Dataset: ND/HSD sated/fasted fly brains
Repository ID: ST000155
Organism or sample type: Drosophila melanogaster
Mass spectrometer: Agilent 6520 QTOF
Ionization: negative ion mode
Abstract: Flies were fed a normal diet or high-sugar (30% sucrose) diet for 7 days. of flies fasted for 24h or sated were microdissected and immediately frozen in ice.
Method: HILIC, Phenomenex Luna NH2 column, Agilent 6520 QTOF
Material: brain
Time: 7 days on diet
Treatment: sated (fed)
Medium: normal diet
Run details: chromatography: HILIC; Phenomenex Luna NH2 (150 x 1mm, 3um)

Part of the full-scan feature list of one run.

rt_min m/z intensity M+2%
19.24 112.942 8.7e2 -
19.24 439.881 7.9e2 -
19.24 171.142 6.5e2 -
19.26 291.087 2.1e3 -
19.26 274.889 1.6e3 -
19.26 397.866 1.6e3 -
19.26 628.058 1.2e3 -
19.26 330.899 9.6e2 -
19.26 334.868 8.8e2 -
19.26 192.907 8.8e2 -
19.26 311.906 8.7e2 -
19.28 348.907 1.9e3 -
19.28 352.865 1.7e3 -
19.28 370.876 1.7e3 -
19.28 77.046 1.5e3 -
19.28 252.918 1.4e3 -
19.28 293.893 1.4e3 -
19.28 447.064 7.2e2 -
19.28 260.924 6.7e2 -
19.29 259.920 1.0e3 -
19.31 257.928 1.4e3 -
19.31 414.873 1.3e3 -
19.31 456.832 1.3e3 36
19.31 329.032 1.2e3 -
19.31 518.857 1.0e3 -
19.31 500.845 7.0e2 -
19.33 194.939 2.2e3 -
19.33 198.957 1.7e3 -
19.33 132.939 1.4e3 -
19.33 287.955 1.3e3 -
19.33 398.867 1.3e3 -
19.33 430.840 9.5e2 -
19.33 259.925 8.3e2 -
19.33 365.933 7.3e2 -
19.34 306.078 1.8e3 -
19.34 338.900 1.6e3 -
19.34 444.905 1.6e3 -
19.34 259.022 1.3e3 -
19.34 587.032 1.1e3 -
19.34 270.937 1.0e3 -
19.34 289.948 9.5e2 -
19.34 143.108 7.9e2 -
19.36 234.924 1.8e3 -
19.36 475.845 1.2e3 -
19.36 274.884 1.2e3 -
19.36 476.839 1.1e3 -
19.36 150.936 8.3e2 -
19.36 430.835 7.9e2 -
19.36 88.990 7.0e2 -
19.36 442.870 6.9e2 -
19.36 212.915 6.5e2 -
19.38 294.890 1.2e3 -
19.38 270.880 1.1e3 -
19.38 214.915 1.0e3 -
19.38 418.909 8.0e2 -
19.39 155.948 2.2e3 -
19.39 233.925 2.1e3 -
19.39 208.935 1.8e3 -
19.39 156.947 1.7e3 -
19.39 395.872 1.2e3 -
19.39 270.885 1.1e3 -
19.39 364.890 9.8e2 -
19.39 412.308 9.7e2 -
19.39 192.906 9.3e2 -
19.39 552.818 6.6e2 -
19.41 171.069 1.3e3 -
19.43 338.897 1.4e3 -
19.43 439.875 6.7e2 -
19.44 312.901 8.2e2 -
19.44 535.811 7.7e2 -
19.44 518.848 7.6e2 -
19.46 94.980 7.3e2 -
19.46 98.953 7.2e2 -
19.48 116.963 2.2e3 -
19.48 784.151 1.8e3 -
19.48 657.967 1.3e3 -
19.48 122.969 7.0e2 -
19.49 561.976 1.8e3 -
19.49 597.998 1.8e3 -
19.49 664.117 1.4e3 -
19.49 595.005 1.3e3 -
19.49 211.001 1.3e3 -
19.49 675.969 6.8e2 -
19.51 134.046 1.6e3 -
19.51 383.057 1.6e3 -
19.51 428.003 1.0e3 -
19.51 399.031 7.6e2 -
19.51 565.957 7.3e2 -
19.51 418.003 7.3e2 -
19.53 294.884 1.7e3 -
19.53 708.136 1.6e3 -
19.53 330.900 1.5e3 -
19.53 248.975 1.3e3 -
19.53 715.098 8.2e2 -
19.53 354.853 6.5e2 -
19.54 481.987 1.4e3 -
19.54 390.862 1.4e3 -
19.54 563.980 1.2e3 -
19.54 481.033 9.2e2 -
19.54 691.981 9.0e2 -
